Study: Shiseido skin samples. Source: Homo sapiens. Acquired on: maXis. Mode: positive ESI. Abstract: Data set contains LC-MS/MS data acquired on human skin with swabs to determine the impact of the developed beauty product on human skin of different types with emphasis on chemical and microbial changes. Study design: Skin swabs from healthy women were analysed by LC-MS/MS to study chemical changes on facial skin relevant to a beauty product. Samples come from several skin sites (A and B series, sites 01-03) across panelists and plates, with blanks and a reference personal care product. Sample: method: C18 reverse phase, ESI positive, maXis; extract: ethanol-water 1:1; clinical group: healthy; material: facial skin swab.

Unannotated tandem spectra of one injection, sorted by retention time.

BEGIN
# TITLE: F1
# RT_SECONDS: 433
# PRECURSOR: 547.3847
# peak_mz	norm. int.
107.1017	10
117.9596	18
180.1439	15
254.8826	22
290.0658	39
291.0033	17
302.1506	17
310.8572	20
311.1898	100
312.1992	15
319.2445	27
321.2374	20
329.2007	35
343.8757	17
388.8916	23
419.8802	5
469.3092	5
504.3190	19
526.8154	19
527.9462	19
530.3148	7
544.3733	10
544.4376	18
545.1932	21
545.2612	4
545.3641	42
545.3992	59
545.4814	9
END

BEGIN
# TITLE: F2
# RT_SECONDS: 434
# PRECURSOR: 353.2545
# peak_mz	norm. int.
176.1090	78
178.2125	28
200.1288	20
240.9170	71
246.9550	70
268.1500	21
297.0525	60
315.3737	64
337.2141	58
351.1961	100
351.2556	85
END

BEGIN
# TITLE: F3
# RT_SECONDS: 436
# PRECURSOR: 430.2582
# peak_mz	norm. int.
137.1295	35
147.0683	72
148.0645	44
212.1897	36
223.1113	57
225.0634	37
247.2394	20
255.2323	100
257.2310	38
362.9307	30
377.1646	53
382.0816	8
389.2036	43
409.8590	60
414.3897	30
415.0392	39
427.7556	15
END

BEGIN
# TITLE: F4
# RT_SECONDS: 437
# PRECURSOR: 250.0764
# peak_mz	norm. int.
149.8172	4
175.0333	12
181.0626	24
203.0686	12
203.0876	17
203.8822	18
204.0824	86
205.0869	18
206.0920	17
221.9256	15
232.0793	100
232.2051	10
233.0583	5
237.8098	5
END

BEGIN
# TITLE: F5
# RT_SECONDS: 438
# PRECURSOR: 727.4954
# peak_mz	norm. int.
103.0778	4
133.0942	4
147.0997	9
165.1146	3
205.1456	3
233.0721	2
255.2302	100
256.2294	13
257.2380	3
298.1957	2
299.2623	3
307.2701	2
311.2893	4
339.2304	2
343.2968	3
349.1067	3
367.2620	3
385.1967	3
388.3158	4
431.3414	3
449.2843	3
457.5246	3
462.3306	2
476.3540	2
575.3290	3
633.4480	3
712.3575	3
725.9947	3
END

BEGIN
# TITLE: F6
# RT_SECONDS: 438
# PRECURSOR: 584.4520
# peak_mz	norm. int.
110.1059	46
117.1060	32
133.0859	28
213.0052	22
281.0901	42
284.8741	39
285.2783	24
286.9957	33
299.2000	29
309.1827	52
311.2898	31
358.2307	40
368.8102	48
369.1623	33
371.2256	66
377.1729	34
479.4033	23
496.9951	37
522.9200	35
554.3947	42
566.7718	24
566.8253	14
567.2679	20
567.4426	100
568.4596	52
574.4998	34
574.7189	18
578.3376	29
END

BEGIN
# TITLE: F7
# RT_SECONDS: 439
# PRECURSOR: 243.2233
# peak_mz	norm. int.
89.0569	100
110.8435	66
117.0921	34
135.1223	35
143.1052	74
184.0876	57
198.9612	8
218.9747	27
224.9014	35
227.0045	12
227.1003	73
END

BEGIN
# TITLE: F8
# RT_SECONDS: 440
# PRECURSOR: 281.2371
# peak_mz	norm. int.
84.0904	35
123.0748	36
167.1432	29
179.1455	32
183.1359	31
189.1604	29
220.9006	17
238.0999	37
245.2286	46
246.2340	28
253.8905	27
256.8824	31
262.9461	48
263.2400	100
281.2412	41
END

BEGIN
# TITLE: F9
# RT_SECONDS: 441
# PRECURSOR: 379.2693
# peak_mz	norm. int.
125.1284	100
181.0525	51
209.1310	68
228.9408	80
257.0871	65
319.1906	59
320.9013	73
321.7191	21
322.3720	48
326.1651	23
326.8428	55
336.1483	96
338.2051	64
340.1744	67
349.2350	66
355.1441	32
359.8719	51
360.3536	79
370.7201	62
374.7325	36
376.8317	47
END

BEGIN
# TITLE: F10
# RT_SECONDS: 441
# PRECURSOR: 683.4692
# peak_mz	norm. int.
147.1017	8
219.1371	10
255.2301	100
256.2363	34
257.2369	9
273.1779	9
283.1738	9
300.2789	8
311.2900	23
325.2124	8
334.2288	8
381.2839	5
390.3162	6
434.3547	5
449.7963	6
495.7461	7
505.7294	6
510.5263	7
519.3790	5
520.2757	6
527.6903	5
529.3517	6
534.8098	11
585.3401	10
642.8762	8
675.4443	6
678.0809	9
681.4348	8
END

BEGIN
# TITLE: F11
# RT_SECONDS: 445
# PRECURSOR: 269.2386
# peak_mz	norm. int.
97.0648	29
99.1167	24
111.0771	4
115.0733	17
123.1152	15
125.1233	11
139.1083	16
141.0042	4
149.1102	14
149.1344	3
153.1303	15
157.1171	17
167.1336	12
167.1493	15
171.1352	18
185.1630	22
195.2164	23
209.2313	18
227.1995	11
233.2265	27
251.2347	100
252.2368	16
266.8989	21
269.2419	17
END

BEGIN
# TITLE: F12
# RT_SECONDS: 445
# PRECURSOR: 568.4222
# peak_mz	norm. int.
103.0743	6
117.0980	1
147.1001	3
184.8914	1
252.0115	1
254.9219	1
255.2316	100
256.2331	19
256.2816	1
257.2379	2
272.0406	1
299.2675	1
311.3065	2
423.3173	1
431.3423	1
468.8713	1
475.3507	1
537.0084	1
551.4074	2
565.3995	1
END

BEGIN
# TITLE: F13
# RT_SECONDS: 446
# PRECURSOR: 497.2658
# peak_mz	norm. int.
258.2402	67
289.1050	10
289.1894	67
317.8667	15
329.0801	89
378.8514	42
404.8393	23
414.3302	37
423.2881	57
427.1487	60
441.2141	100
452.9143	78
457.8268	68
470.9265	15
476.7747	65
483.1351	35
495.3110	39
495.3631	37
END

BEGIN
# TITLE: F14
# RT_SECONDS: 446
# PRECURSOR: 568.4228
# peak_mz	norm. int.
103.0764	2
147.0990	2
255.1878	1
255.2318	100
256.2345	19
257.2375	2
341.2086	1
551.4059	1
552.4124	1
END

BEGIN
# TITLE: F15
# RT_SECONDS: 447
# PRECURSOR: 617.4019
# peak_mz	norm. int.
190.9987	25
215.1367	34
239.1516	29
261.8123	45
279.0039	10
306.1575	40
311.2960	79
345.2319	34
367.2899	28
380.2892	32
405.1474	34
419.9839	46
430.8247	29
436.8513	43
477.3670	39
492.0580	29
517.2626	32
541.1319	37
583.9529	18
597.0487	23
599.0716	42
599.3234	43
602.3923	34
609.3965	100
612.8073	29
614.3438	54
615.4534	28
615.4749	34
END

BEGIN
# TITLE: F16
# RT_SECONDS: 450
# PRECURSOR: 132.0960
# peak_mz	norm. int.
90.5041	17
99.5093	29
99.5321	32
100.5043	20
101.5067	25
108.5173	100
108.6592	4
109.6843	10
END

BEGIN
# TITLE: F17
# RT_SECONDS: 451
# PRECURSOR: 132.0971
# peak_mz	norm. int.
86.0944	100
115.3719	6
132.1003	55
END

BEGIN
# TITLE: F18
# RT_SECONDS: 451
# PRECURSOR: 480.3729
# peak_mz	norm. int.
97.1017	1
103.0747	2
148.1029	2
168.0886	1
254.9841	1
255.2301	100
256.2352	18
257.1275	1
257.2399	1
342.7778	1
449.3367	3
463.3735	4
464.3636	2
END

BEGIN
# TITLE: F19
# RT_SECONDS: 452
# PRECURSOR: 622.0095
# peak_mz	norm. int.
127.0760	35
145.0915	39
185.8913	35
212.9126	22
221.0027	21
226.2324	32
243.9305	23
245.9318	26
249.9032	26
260.1738	35
263.1511	19
274.9292	39
289.9366	23
311.2998	49
322.8843	25
329.9604	36
331.9521	100
347.2301	31
364.2327	32
393.9764	40
413.9698	48
475.9881	19
493.9887	21
540.0114	43
591.3712	21
606.9379	25
618.4395	21
620.3981	82
END

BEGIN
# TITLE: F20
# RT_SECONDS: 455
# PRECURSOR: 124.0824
# peak_mz	norm. int.
107.0586	12
124.0851	100
END

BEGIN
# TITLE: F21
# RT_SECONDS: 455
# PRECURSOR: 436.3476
# peak_mz	norm. int.
97.0742	8
103.0729	10
107.0931	2
190.0123	2
201.1567	7
227.1021	8
230.9288	7
254.9459	6
255.2308	100
256.2342	33
257.2446	7
257.2887	8
258.2437	5
267.1558	7
295.0022	2
354.1825	5
355.8347	6
365.2310	6
399.3374	7
401.3057	4
419.3367	14
419.4798	5
434.1489	9
434.2922	1
END

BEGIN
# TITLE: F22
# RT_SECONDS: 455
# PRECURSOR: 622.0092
# peak_mz	norm. int.
134.0899	50
135.1192	25
145.0892	53
194.9640	25
205.2028	34
208.9681	31
225.9348	39
227.2020	30
232.9193	29
244.9209	42
246.9239	29
246.9617	28
253.1573	27
313.2063	27
393.9825	74
430.7195	24
444.9891	29
450.7653	56
477.9919	48
486.7600	38
537.0131	29
540.0096	56
558.0186	58
588.3455	26
609.9126	42
619.4449	31
619.5072	36
620.3932	100
END

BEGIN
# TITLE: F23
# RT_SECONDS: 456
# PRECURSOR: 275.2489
# peak_mz	norm. int.
88.0718	6
89.0621	8
205.1721	5
218.1258	7
218.9273	3
228.1448	6
257.2450	100
258.2498	23
266.9586	6
END

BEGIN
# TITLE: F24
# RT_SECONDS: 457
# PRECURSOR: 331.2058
# peak_mz	norm. int.
114.0999	54
158.9614	42
174.1381	75
219.2114	77
276.8678	88
288.8643	67
295.1955	100
313.2000	83
314.2242	67
END

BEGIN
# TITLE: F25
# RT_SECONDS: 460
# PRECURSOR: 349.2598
# peak_mz	norm. int.
98.9939	11
111.8553	12
195.9899	47
226.9329	38
257.8863	50
284.9632	50
295.1443	61
308.1515	13
331.2146	45
331.3084	100
334.1736	18
334.2121	38
347.2943	36
END

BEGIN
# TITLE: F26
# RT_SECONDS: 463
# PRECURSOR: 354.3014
# peak_mz	norm. int.
143.9937	9
147.0858	36
158.9612	40
165.1593	36
216.8687	11
222.1221	9
261.1863	33
270.0935	53
325.8809	9
331.3067	100
333.2992	28
339.2179	33
349.3056	27
349.9218	26
350.2484	6
350.3445	17
END

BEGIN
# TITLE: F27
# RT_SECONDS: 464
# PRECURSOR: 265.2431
# peak_mz	norm. int.
109.1043	76
149.1362	61
171.1256	15
205.1905	79
221.1555	100
240.9024	47
246.9747	74
247.2405	72
263.1562	68
END

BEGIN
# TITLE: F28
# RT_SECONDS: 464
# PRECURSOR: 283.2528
# peak_mz	norm. int.
83.0826	9
85.0974	8
95.0853	16
97.0629	30
97.0955	8
107.0854	20
108.0914	10
109.1005	12
111.1143	10
125.0970	11
135.1131	13
139.1105	10
153.1276	12
157.1210	11
163.1421	8
167.1408	26
171.1383	14
177.1669	20
178.1683	11
181.1609	11
195.1716	26
199.1668	11
200.1849	8
209.1864	12
247.2415	67
248.2457	30
265.2520	100
266.2541	19
END

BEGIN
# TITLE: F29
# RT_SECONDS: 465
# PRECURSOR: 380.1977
# peak_mz	norm. int.
125.1314	21
155.0151	27
167.0190	24
170.9961	14
181.0502	17
183.0287	18
186.0095	12
196.1154	16
199.0315	22
203.0206	51
205.0171	16
211.0727	20
215.0183	17
223.0735	22
226.0332	16
227.0565	26
237.7553	5
266.0863	29
310.7379	5
321.2081	22
339.1835	58
341.1761	18
355.1967	15
357.1922	100
357.2354	16
358.1884	15
359.1922	67
364.3170	10
END

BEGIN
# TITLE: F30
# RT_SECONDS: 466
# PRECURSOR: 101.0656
# peak_mz	norm. int.
100.0800	15
100.1083	19
101.0700	100
END

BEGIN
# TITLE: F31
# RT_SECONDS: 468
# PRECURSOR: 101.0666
# peak_mz	norm. int.
97.0290	100
END

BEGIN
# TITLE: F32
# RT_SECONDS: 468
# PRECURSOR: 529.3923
# peak_mz	norm. int.
219.0839	19
226.9394	65
248.1178	60
361.2079	49
413.1328	43
419.2863	75
463.1597	52
466.0159	19
472.6854	52
491.0345	71
495.7025	53
504.1752	100
510.6831	70
527.2138	42
527.3535	58
527.4202	52
END

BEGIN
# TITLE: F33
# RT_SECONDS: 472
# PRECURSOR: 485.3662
# peak_mz	norm. int.
117.0967	67
162.9047	59
229.1521	86
277.8978	16
316.1518	43
342.8413	70
343.1679	44
371.7884	63
427.3187	40
466.8736	49
468.1715	100
483.3725	86
END

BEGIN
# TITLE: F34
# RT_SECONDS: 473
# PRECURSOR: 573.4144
# peak_mz	norm. int.
117.0872	84
175.1017	45
290.0539	16
349.1984	100
385.2368	70
407.7544	47
413.9561	33
418.3954	16
430.7508	50
441.1010	16
466.0682	48
488.7496	81
504.3609	39
509.1638	54
526.7945	56
537.0021	77
570.4016	22
570.4739	53
571.4053	48
571.4970	38
END

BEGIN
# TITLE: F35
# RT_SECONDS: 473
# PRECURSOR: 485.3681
# peak_mz	norm. int.
89.9123	23
111.0777	29
184.1687	89
184.8866	91
198.9112	68
284.9117	63
368.9895	54
390.8617	87
445.1045	100
446.7080	67
465.3419	78
478.4939	23
END

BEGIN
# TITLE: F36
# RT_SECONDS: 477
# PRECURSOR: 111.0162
# peak_mz	norm. int.
88.0223	72
97.9537	46
98.9560	100
100.0101	70
101.1309	41
END

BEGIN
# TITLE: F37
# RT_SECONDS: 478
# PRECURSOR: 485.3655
# peak_mz	norm. int.
125.0943	99
214.9320	96
217.0861	70
217.1436	100
288.9331	48
290.1277	41
314.7715	54
367.6793	18
410.2999	51
433.3673	47
466.6752	37
483.1469	17
483.3048	46
483.3597	63
483.3901	77
END

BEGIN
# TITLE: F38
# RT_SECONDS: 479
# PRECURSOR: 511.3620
# peak_mz	norm. int.
93.0677	37
95.0876	23
108.0893	31
135.1197	23
175.1496	53
177.1599	19
178.2104	33
187.1436	60
191.1729	20
199.0271	20
199.1554	23
203.1756	35
215.1849	41
217.2073	32
229.1939	23
236.1812	32
249.1904	26
253.2007	41
261.1805	27
263.1904	40
281.2313	24
296.2476	28
371.1655	20
403.2812	23
437.3000	24
445.4028	22
448.8425	20
451.3547	100
END

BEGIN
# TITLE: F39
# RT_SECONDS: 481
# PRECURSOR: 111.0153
# peak_mz	norm. int.
98.0066	85
100.0123	91
100.9154	100
END

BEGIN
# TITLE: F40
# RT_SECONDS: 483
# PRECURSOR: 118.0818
# peak_mz	norm. int.
78.3457	3
100.1069	13
118.0850	100
END

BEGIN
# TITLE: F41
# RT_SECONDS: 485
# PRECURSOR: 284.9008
# peak_mz	norm. int.
95.0473	16
97.0972	100
103.0711	82
245.0723	66
246.8841	74
263.8984	30
265.2841	82
267.1430	98
280.9026	82
END

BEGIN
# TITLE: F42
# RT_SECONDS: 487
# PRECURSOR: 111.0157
# peak_mz	norm. int.
97.0098	100
107.0301	44
END

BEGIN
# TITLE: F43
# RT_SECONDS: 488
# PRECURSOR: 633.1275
# peak_mz	norm. int.
160.1696	18
169.9773	19
203.1389	77
231.0304	72
233.1745	50
268.9958	76
286.9972	57
291.8038	18
298.0771	77
299.0685	77
301.0569	49
321.7187	18
346.7953	39
355.0604	100
357.0805	67
358.0865	69
359.0165	58
361.6959	36
371.1065	60
373.1039	70
400.8379	63
433.0726	36
472.7282	69
586.7763	42
592.1893	50
613.4897	23
630.4604	55
631.4746	76
END

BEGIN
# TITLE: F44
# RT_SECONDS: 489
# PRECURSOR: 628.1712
# peak_mz	norm. int.
176.1352	19
224.0644	29
225.0417	16
226.1685	27
227.1267	21
277.2153	34
286.0164	25
287.1391	19
297.0994	23
299.0900	16
300.2914	20
301.0592	20
309.1229	17
355.0769	49
356.0670	38
357.0715	15
358.0594	23
371.1013	100
372.0997	18
373.1000	15
373.1279	18
374.9078	19
445.1262	40
448.1165	16
500.8162	23
512.2133	19
608.3882	21
611.4687	20
END

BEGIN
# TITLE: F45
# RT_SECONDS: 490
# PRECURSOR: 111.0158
# peak_mz	norm. int.
87.9980	8
97.0061	73
97.9516	50
98.0907	20
100.9535	53
109.0176	100
END

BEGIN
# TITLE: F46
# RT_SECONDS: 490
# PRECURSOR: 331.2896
# peak_mz	norm. int.
79.0204	100
149.0567	71
201.0587	19
263.2375	20
271.8651	19
278.0042	19
285.1587	59
308.9078	58
END

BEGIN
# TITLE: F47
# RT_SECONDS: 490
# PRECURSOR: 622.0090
# peak_mz	norm. int.
80.9454	32
170.9631	40
186.9630	50
208.0894	43
243.9407	40
248.9812	39
251.1251	38
253.1385	35
271.1457	31
274.9319	34
290.9214	47
291.9347	38
309.9530	41
311.0041	63
327.1991	43
329.2369	53
333.9491	43
349.9573	35
373.9757	62
393.9701	32
413.9737	93
457.9808	100
512.7598	46
559.0032	38
596.1235	44
607.4820	36
619.0370	49
620.4075	41
END

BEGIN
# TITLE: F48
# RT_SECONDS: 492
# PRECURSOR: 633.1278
# peak_mz	norm. int.
141.0705	90
188.1508	76
241.1023	79
287.0332	20
340.9563	72
349.8008	64
374.0747	100
418.1845	20
465.2765	47
465.3561	89
506.3294	62
523.9883	93
541.7300	61
544.6625	51
570.3544	63
577.5819	71
586.3032	61
596.8148	90
602.4192	80
607.9253	20
612.4472	28
613.4728	94
630.4226	44
631.4766	56
END

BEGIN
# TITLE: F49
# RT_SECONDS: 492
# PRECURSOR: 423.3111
# peak_mz	norm. int.
162.9025	18
176.9840	45
180.8750	37
189.0005	16
216.9256	31
259.1615	11
307.7119	7
336.8795	24
339.1479	35
359.2464	34
368.8405	21
373.2258	7
395.2162	21
402.2346	34
410.2213	7
421.3212	100
END

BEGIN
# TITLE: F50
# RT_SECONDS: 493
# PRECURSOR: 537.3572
# peak_mz	norm. int.
258.8513	35
282.2837	100
298.2383	62
306.9243	43
345.8112	73
369.1805	77
371.2834	77
378.7762	56
472.7904	57
476.1033	39
477.4103	66
520.2537	62
525.8066	16
526.4801	80
529.6468	20
535.1212	21
END

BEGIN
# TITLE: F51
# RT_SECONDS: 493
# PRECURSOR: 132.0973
# peak_mz	norm. int.
86.0940	45
109.0051	18
112.9653	55
115.9595	100
END
